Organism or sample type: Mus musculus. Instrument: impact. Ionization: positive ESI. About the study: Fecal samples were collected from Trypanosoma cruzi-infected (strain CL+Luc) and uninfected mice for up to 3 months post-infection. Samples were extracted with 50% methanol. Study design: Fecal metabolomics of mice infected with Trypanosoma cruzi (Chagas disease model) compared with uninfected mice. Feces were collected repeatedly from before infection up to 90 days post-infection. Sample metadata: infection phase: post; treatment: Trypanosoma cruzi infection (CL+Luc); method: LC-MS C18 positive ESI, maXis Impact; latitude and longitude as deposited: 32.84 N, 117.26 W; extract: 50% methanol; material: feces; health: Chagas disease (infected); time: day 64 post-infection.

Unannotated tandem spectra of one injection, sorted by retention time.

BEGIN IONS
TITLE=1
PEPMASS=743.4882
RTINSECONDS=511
743.487 999
117.096 64
175.137 49
389.254 45
447.295 40
233.179 28
709.435 27
186.128 26
651.392 25
157.110 24
END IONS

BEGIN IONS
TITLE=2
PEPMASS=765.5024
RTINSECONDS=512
765.501 999
117.095 75
175.138 45
233.180 38
186.129 37
753.464 37
157.109 36
157.126 35
389.253 32
313.200 30
END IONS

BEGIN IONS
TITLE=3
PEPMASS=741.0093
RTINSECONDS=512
117.097 999
175.138 904
186.129 561
157.109 545
389.250 532
233.178 501
447.294 491
737.494 457
157.127 432
593.356 427
END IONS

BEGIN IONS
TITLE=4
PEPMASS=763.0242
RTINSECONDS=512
117.096 999
759.511 801
175.137 743
233.178 533
157.126 397
753.465 396
389.252 361
447.296 329
186.127 307
115.081 261
END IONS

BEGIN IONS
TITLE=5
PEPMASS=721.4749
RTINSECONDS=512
721.474 999
117.097 66
175.137 63
186.126 39
375.203 37
389.255 32
665.412 31
491.285 31
447.300 30
157.126 27
END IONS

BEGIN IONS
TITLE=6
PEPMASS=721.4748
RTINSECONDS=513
721.474 999
117.097 84
175.138 44
447.294 31
491.286 31
665.404 31
157.128 29
389.254 26
433.241 26
103.044 25
END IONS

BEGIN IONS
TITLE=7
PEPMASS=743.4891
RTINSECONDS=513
743.488 999
117.097 74
175.139 60
157.107 35
477.269 33
233.179 32
709.434 31
389.255 29
447.294 28
186.128 27
END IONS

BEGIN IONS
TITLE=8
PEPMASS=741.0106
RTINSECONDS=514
117.096 999
737.504 856
175.138 837
447.293 756
186.129 635
233.182 633
389.254 562
99.086 438
419.230 428
593.353 393
END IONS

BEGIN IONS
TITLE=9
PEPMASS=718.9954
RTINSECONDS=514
117.096 999
175.137 910
389.252 705
233.180 615
157.108 601
103.045 461
665.412 451
375.204 435
607.370 434
491.286 425
END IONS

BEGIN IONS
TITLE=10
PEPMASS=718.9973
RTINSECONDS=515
117.096 999
175.138 901
233.179 600
433.242 445
665.411 417
715.478 356
103.043 315
389.255 307
549.326 303
186.128 281
END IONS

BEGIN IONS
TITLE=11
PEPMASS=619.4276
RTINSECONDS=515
133.090 999
117.096 968
447.295 739
175.138 654
177.119 580
539.307 524
157.129 457
233.180 452
99.085 445
389.253 424
END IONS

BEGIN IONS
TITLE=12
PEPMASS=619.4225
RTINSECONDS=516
117.096 999
175.136 801
133.090 698
389.252 458
447.294 458
597.348 374
115.083 357
481.267 344
505.334 344
157.128 292
END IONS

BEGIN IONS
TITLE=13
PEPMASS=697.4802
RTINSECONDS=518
117.096 999
175.137 944
563.339 719
670.460 544
505.305 532
670.961 499
157.127 484
389.249 452
621.386 441
115.081 430
END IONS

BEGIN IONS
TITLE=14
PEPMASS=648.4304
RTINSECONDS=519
648.428 999
645.080 419
612.417 398
612.918 303
645.420 283
117.096 173
389.249 127
613.420 109
644.742 96
645.469 94
END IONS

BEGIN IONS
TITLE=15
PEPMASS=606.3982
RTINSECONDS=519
606.398 999
117.097 114
389.254 110
447.294 106
505.339 91
603.400 85
313.203 76
563.373 75
133.092 67
175.136 66
END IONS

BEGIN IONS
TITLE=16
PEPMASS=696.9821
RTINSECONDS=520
117.095 999
175.138 918
389.254 666
505.299 624
447.294 534
693.461 511
447.259 509
679.430 505
99.086 500
233.176 485
END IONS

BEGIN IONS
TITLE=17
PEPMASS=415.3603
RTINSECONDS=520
151.080 999
191.112 237
152.084 108
177.094 53
205.126 53
123.083 42
192.116 35
END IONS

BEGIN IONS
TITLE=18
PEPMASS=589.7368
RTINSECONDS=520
447.294 999
389.254 719
175.138 611
393.214 468
117.096 460
563.375 350
505.340 330
133.091 324
331.211 295
87.050 272
END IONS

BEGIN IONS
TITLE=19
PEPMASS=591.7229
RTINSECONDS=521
591.722 999
447.293 149
117.097 113
563.376 98
389.252 90
505.337 88
175.138 84
411.248 65
331.212 64
393.210 54
END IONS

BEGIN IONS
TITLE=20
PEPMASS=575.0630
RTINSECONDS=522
117.097 999
447.292 912
389.255 722
505.336 674
175.138 422
233.180 395
407.224 352
349.183 350
506.334 341
563.364 320
END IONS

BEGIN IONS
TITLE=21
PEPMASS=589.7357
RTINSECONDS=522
117.096 999
389.253 956
175.138 808
447.294 790
505.332 697
563.376 586
393.212 540
469.287 506
586.702 506
313.204 438
END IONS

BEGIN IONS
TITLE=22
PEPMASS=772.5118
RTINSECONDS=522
772.509 999
117.096 74
175.138 56
186.128 37
767.479 37
505.337 37
447.293 36
233.178 35
651.394 33
389.256 31
END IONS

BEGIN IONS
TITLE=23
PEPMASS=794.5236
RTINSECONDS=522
794.522 999
175.137 59
117.096 57
447.294 49
389.255 44
157.126 39
186.129 38
637.380 35
233.180 35
753.467 35
END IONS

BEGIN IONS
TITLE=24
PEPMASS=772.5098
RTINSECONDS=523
772.508 999
117.096 83
389.254 56
175.137 50
447.294 43
233.179 33
186.129 28
767.479 28
651.398 28
505.336 27
END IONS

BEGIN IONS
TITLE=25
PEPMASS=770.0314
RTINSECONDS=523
117.096 999
175.137 917
233.179 543
186.129 510
767.472 423
709.439 380
99.087 369
389.252 342
157.127 309
505.336 297
END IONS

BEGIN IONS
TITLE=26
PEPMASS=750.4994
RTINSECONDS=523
750.495 999
747.487 113
747.821 100
748.155 71
117.095 64
175.138 46
389.253 41
186.130 41
748.492 38
447.295 33
END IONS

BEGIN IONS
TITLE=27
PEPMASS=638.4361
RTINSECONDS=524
175.138 999
117.097 766
133.090 658
635.413 529
389.255 468
635.741 407
87.049 399
505.342 394
177.115 365
233.181 363
END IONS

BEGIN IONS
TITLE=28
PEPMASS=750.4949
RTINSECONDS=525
750.496 999
747.487 114
747.822 112
748.156 84
117.096 56
748.490 51
175.138 44
389.254 39
447.297 35
491.283 34
END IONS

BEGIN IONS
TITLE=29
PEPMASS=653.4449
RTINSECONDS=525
175.138 999
117.097 980
505.339 966
133.091 759
177.117 596
651.422 568
447.296 559
157.128 536
448.276 494
563.381 494
END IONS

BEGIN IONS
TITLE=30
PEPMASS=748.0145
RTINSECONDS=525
745.182 999
745.516 791
744.845 776
117.096 703
175.138 527
745.852 468
389.252 343
157.128 339
665.410 297
233.179 293
END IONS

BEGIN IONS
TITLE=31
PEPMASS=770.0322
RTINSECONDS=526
766.519 999
117.095 904
175.137 803
767.028 572
233.178 393
186.130 364
99.086 363
767.515 342
505.340 334
535.312 329
END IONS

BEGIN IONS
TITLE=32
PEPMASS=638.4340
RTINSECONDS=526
117.097 999
447.294 781
389.255 769
175.138 665
505.337 593
177.117 479
87.050 449
115.081 392
233.179 377
99.087 365
END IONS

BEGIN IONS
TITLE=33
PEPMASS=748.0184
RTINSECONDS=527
745.182 999
744.848 948
745.515 580
117.096 442
175.139 309
745.850 296
744.508 248
186.130 201
233.179 199
491.283 186
END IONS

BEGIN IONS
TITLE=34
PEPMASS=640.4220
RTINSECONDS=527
640.419 999
447.293 127
117.097 110
115.081 84
637.413 74
389.254 74
563.380 67
505.333 65
133.090 59
638.387 56
END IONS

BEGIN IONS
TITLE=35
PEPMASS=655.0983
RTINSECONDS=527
655.098 999
117.096 248
389.254 170
447.293 167
133.090 114
563.380 105
505.333 102
175.137 93
621.420 87
331.212 81
END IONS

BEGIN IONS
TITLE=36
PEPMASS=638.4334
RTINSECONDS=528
117.096 999
175.136 577
133.091 569
389.256 505
505.337 505
447.299 501
563.378 417
597.346 415
621.422 378
484.299 280
END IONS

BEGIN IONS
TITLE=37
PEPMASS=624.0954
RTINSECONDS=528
622.034 999
117.095 503
389.253 419
621.419 358
175.137 352
447.295 315
505.339 314
611.362 259
99.086 255
133.089 240
END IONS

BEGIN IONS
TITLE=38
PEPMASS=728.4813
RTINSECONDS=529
728.481 999
117.096 59
175.137 52
186.128 33
389.251 32
447.259 29
563.343 29
157.109 27
389.217 27
233.178 26
END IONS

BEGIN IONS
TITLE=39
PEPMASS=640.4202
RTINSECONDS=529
640.419 999
117.095 167
447.295 139
505.335 130
621.427 96
389.254 85
563.380 84
175.138 74
313.204 70
133.090 66
END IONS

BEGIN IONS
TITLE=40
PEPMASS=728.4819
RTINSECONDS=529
728.482 999
117.096 62
447.293 46
175.137 45
389.249 35
679.425 31
505.305 30
447.264 28
233.179 28
117.059 27
END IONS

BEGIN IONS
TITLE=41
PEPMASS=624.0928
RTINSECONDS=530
622.031 999
117.096 633
447.294 599
505.340 557
389.252 552
621.412 519
175.138 500
563.374 486
611.363 481
553.320 428
END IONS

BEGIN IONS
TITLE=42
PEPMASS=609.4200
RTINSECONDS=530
117.095 999
447.294 807
175.137 753
389.253 610
505.334 576
133.089 551
393.213 454
563.379 450
313.202 449
567.340 410
END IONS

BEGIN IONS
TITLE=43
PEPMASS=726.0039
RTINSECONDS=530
117.096 999
175.138 835
233.177 606
117.060 580
563.345 572
447.294 567
389.223 557
186.129 556
389.253 556
621.382 500
END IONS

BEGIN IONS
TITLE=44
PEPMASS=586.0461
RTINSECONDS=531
586.043 999
299.144 179
389.253 160
582.869 154
447.297 140
117.097 111
313.205 101
583.375 88
157.126 76
133.092 66
END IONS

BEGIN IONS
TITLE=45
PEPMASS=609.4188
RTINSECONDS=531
117.097 999
447.296 761
389.254 659
505.336 644
567.334 469
393.213 430
563.377 366
133.093 353
313.198 350
331.212 333
END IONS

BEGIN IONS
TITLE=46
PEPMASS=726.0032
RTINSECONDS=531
117.096 999
175.138 848
389.256 598
447.261 514
117.061 507
157.128 494
722.491 465
233.177 437
563.345 427
621.388 386
END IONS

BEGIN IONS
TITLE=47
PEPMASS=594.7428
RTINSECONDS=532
389.252 999
447.293 964
117.096 858
313.203 709
563.374 626
505.333 562
349.188 528
175.137 523
592.378 423
99.086 414
END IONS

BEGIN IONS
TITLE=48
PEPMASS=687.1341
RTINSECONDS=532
117.097 999
133.091 752
175.137 551
115.080 541
89.065 481
629.755 436
684.111 396
629.424 383
87.049 368
177.118 353
END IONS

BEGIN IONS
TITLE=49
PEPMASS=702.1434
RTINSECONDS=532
699.481 999
699.978 634
700.485 558
117.096 281
133.091 167
644.432 152
175.140 130
99.086 130
184.078 118
89.066 117
END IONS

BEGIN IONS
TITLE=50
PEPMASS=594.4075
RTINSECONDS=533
389.253 999
447.294 825
505.335 783
117.095 637
581.354 534
175.138 408
313.202 395
331.211 392
591.386 386
349.189 385
END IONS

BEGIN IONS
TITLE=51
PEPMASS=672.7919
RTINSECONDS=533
670.458 999
670.958 669
669.954 178
669.447 152
117.096 91
133.092 79
175.138 71
177.117 49
89.065 48
99.086 47
END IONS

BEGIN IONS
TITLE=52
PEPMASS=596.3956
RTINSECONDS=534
596.394 999
447.290 128
563.377 109
389.252 96
117.096 85
505.329 80
313.201 79
175.135 68
581.358 67
349.189 54
END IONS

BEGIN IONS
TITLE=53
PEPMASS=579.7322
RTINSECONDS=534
447.291 999
117.096 729
389.253 704
175.138 592
331.210 432
505.333 411
363.197 396
425.265 365
371.242 331
299.146 319
END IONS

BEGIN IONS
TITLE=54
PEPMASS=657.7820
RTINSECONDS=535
117.096 999
175.136 920
654.758 784
133.091 753
177.115 737
89.065 647
447.293 627
655.102 592
157.126 511
505.340 459
END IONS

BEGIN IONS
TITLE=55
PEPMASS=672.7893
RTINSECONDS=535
670.458 999
670.961 647
133.090 152
669.439 142
669.951 130
175.137 125
117.096 89
505.335 78
563.371 72
157.126 69
END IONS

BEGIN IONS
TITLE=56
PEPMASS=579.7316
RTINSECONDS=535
447.296 999
117.095 797
505.334 754
389.251 603
89.066 525
299.142 478
331.215 451
115.080 422
313.201 398
537.326 398
END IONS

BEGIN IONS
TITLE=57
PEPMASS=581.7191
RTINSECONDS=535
581.718 999
299.143 829
117.096 159
389.253 134
447.294 110
505.334 105
363.202 75
133.091 69
313.201 68
175.137 66
END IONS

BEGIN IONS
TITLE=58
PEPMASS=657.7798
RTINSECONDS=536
117.096 999
175.139 593
133.090 474
447.288 433
115.080 393
505.334 387
89.066 369
99.086 361
233.176 326
563.381 300
END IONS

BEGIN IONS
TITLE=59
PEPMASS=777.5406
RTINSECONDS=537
117.096 999
175.138 566
186.129 521
447.294 461
157.128 412
87.050 408
389.252 385
505.334 335
115.081 332
233.179 331
END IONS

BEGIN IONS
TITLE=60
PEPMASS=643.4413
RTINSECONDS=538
117.096 999
133.092 771
389.252 740
505.335 696
447.295 657
175.138 591
640.417 561
87.050 429
177.118 401
621.419 392
END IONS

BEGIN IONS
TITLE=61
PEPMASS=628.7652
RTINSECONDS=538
117.096 999
133.091 667
625.744 615
175.138 550
625.408 519
447.293 483
563.376 426
389.255 415
87.050 375
115.082 317
END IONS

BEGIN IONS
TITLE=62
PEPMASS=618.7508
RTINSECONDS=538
615.740 999
615.408 683
616.076 539
616.412 225
117.095 180
447.297 159
313.201 131
389.251 122
175.138 121
233.179 110
END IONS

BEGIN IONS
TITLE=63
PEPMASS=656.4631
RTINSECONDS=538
654.090 999
654.425 972
447.294 872
117.095 819
389.254 791
505.336 735
654.762 668
133.090 549
175.137 451
99.086 428
END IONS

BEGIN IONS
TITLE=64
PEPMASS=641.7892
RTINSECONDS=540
639.747 999
639.416 741
175.137 740
505.335 712
447.295 672
117.095 655
640.085 639
389.253 587
133.091 441
611.365 409
END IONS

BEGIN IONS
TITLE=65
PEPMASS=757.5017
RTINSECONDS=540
757.503 999
175.138 93
117.096 84
447.291 56
233.178 52
186.129 48
505.333 46
389.252 42
563.377 41
737.477 39
END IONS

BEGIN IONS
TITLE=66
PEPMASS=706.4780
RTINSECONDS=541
706.469 999
117.096 659
175.136 534
133.090 460
157.128 402
89.066 300
144.082 297
177.118 285
233.180 247
87.050 246
END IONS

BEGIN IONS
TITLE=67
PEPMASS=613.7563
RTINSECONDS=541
611.389 999
611.892 814
389.254 764
117.096 623
447.289 591
175.136 583
505.336 508
133.091 384
87.050 358
610.739 347
END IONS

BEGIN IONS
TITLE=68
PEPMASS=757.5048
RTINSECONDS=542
757.504 999
117.096 125
175.137 75
505.332 65
447.295 58
389.254 57
186.128 47
737.480 45
563.372 42
233.179 41
END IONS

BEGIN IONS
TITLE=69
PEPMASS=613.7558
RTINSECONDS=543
447.295 999
117.096 957
389.251 953
611.394 789
175.137 777
505.335 733
349.185 487
313.201 444
133.090 426
563.377 401
END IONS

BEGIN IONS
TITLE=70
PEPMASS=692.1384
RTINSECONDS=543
175.138 999
117.096 984
133.091 721
447.294 639
688.785 606
389.250 492
689.119 474
89.065 449
563.375 429
505.332 416
END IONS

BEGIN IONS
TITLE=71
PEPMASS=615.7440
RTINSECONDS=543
615.742 999
389.252 154
447.291 131
117.097 117
505.331 110
175.137 91
563.374 78
349.186 76
581.356 70
331.207 67
END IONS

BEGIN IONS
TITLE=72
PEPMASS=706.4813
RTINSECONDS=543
117.096 999
133.091 700
175.138 514
99.086 460
703.123 401
703.458 396
505.338 340
89.066 329
233.179 303
157.128 298
END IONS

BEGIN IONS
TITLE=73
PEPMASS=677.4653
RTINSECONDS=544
117.096 999
133.090 705
674.447 590
87.050 568
89.066 566
175.136 539
177.116 485
115.080 431
99.086 416
674.780 404
END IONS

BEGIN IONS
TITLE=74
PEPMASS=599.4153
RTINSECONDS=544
117.096 999
447.294 884
389.255 865
505.335 774
175.136 657
563.377 574
133.093 552
596.385 450
87.050 393
313.199 371
END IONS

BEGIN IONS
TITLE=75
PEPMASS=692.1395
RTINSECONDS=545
117.097 999
447.293 656
175.138 629
115.081 534
505.337 519
133.092 453
389.254 452
177.117 446
157.127 439
233.179 421
END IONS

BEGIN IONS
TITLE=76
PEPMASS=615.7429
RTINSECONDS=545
615.742 999
117.096 170
505.335 155
389.254 146
447.291 129
175.138 99
581.354 97
563.370 79
407.227 59
313.202 51
END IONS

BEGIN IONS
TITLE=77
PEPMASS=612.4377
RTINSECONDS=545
610.398 999
610.063 895
610.733 650
117.095 366
389.250 330
505.330 324
447.292 322
175.139 252
563.375 181
349.186 180
END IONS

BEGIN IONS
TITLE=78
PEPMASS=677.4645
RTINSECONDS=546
117.095 999
133.091 880
177.117 520
674.441 513
175.136 490
89.066 406
99.085 401
505.331 377
115.080 373
233.178 358
END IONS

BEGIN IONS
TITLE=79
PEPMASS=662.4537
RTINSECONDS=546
659.428 999
117.096 893
175.138 759
659.766 725
660.094 659
133.092 565
447.288 511
99.086 482
233.179 458
177.118 445
END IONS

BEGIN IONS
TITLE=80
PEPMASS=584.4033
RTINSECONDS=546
117.096 999
389.256 778
447.295 654
582.372 563
299.142 498
505.341 493
175.135 476
301.162 458
377.219 455
563.377 452
END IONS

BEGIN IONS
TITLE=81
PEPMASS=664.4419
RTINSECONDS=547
664.439 999
133.091 124
117.096 108
175.137 69
89.064 65
157.126 53
177.117 53
661.750 52
662.089 51
447.290 50
END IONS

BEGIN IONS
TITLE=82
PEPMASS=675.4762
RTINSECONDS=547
117.096 999
175.139 863
133.091 816
673.772 648
177.116 617
389.255 600
447.295 572
673.439 493
87.049 468
505.334 467
END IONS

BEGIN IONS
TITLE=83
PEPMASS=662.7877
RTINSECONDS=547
117.097 999
175.137 514
133.091 506
447.295 460
505.337 366
659.438 335
177.117 325
115.081 322
99.085 310
87.050 292
END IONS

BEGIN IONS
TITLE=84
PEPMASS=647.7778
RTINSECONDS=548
645.093 999
133.091 917
644.755 889
117.096 883
175.137 635
389.252 405
233.181 389
645.422 365
621.418 349
637.413 344
END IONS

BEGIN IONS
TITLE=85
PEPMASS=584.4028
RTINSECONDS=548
447.294 999
389.251 932
563.378 599
331.212 584
117.095 576
175.136 514
374.228 458
505.336 444
313.201 420
493.301 392
END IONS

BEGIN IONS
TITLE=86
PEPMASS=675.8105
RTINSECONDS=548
673.770 999
674.108 803
447.295 687
673.435 633
117.096 527
621.416 445
505.334 414
175.137 409
389.255 405
133.091 340
END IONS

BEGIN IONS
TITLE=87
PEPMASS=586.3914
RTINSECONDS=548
586.391 999
447.294 145
505.334 97
117.097 90
301.158 88
584.886 73
389.256 67
563.379 61
584.380 58
584.626 56
END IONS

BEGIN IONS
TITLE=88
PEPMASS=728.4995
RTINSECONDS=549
728.500 999
447.295 80
505.335 79
117.096 73
389.253 69
175.137 57
621.419 55
563.376 52
679.461 40
233.178 34
END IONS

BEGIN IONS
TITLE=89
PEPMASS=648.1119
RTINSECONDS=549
117.096 999
389.256 613
133.090 563
175.137 527
447.293 511
233.179 481
505.329 467
645.088 467
115.081 450
563.374 444
END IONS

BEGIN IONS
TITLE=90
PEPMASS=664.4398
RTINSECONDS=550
664.440 999
117.096 109
447.292 97
389.253 93
175.138 90
505.337 80
563.372 65
133.091 58
177.117 54
621.421 44
END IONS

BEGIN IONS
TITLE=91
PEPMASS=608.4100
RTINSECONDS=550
389.254 999
505.338 922
605.404 861
175.137 860
447.294 858
563.377 597
117.096 549
605.737 531
233.180 523
331.214 485
END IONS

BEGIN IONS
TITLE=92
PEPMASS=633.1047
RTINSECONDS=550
133.092 999
117.096 879
630.750 868
630.075 867
630.414 838
175.138 831
505.331 747
115.080 736
389.254 652
447.286 629
END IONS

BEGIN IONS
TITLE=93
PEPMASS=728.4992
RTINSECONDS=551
728.499 999
447.294 83
505.336 76
389.253 70
117.096 69
563.376 63
621.416 55
679.460 44
175.138 39
233.178 35
END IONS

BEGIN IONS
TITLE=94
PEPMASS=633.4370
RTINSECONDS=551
117.096 999
447.292 952
175.137 708
631.903 652
133.091 606
505.334 576
630.415 549
389.251 534
630.082 475
115.081 462
END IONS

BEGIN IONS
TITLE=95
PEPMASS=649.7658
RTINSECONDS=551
649.764 999
117.097 104
389.255 89
447.295 89
175.138 84
505.336 83
563.378 68
393.212 62
621.423 60
625.377 56
END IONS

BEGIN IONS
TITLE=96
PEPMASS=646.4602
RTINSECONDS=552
644.421 999
117.096 793
447.294 770
389.254 749
644.086 670
175.138 664
505.335 610
644.755 537
393.213 479
621.421 435
END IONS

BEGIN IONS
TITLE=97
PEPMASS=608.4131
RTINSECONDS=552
605.400 999
605.736 861
606.072 633
117.097 316
606.404 290
447.292 271
505.333 258
389.253 229
87.050 221
175.137 189
END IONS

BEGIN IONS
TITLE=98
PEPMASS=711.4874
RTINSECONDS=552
117.096 999
133.091 898
175.138 687
708.464 593
708.799 512
115.080 502
99.086 477
708.130 422
157.126 399
89.066 395
END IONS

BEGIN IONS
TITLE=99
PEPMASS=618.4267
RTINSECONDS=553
615.405 999
117.096 945
447.293 690
389.251 543
175.136 504
505.332 501
157.127 493
133.091 492
615.744 477
616.077 458
END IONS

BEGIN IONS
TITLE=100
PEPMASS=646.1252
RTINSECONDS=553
644.086 999
644.421 939
389.253 342
447.291 330
117.096 292
505.334 274
393.211 264
175.137 256
625.378 210
563.377 203
END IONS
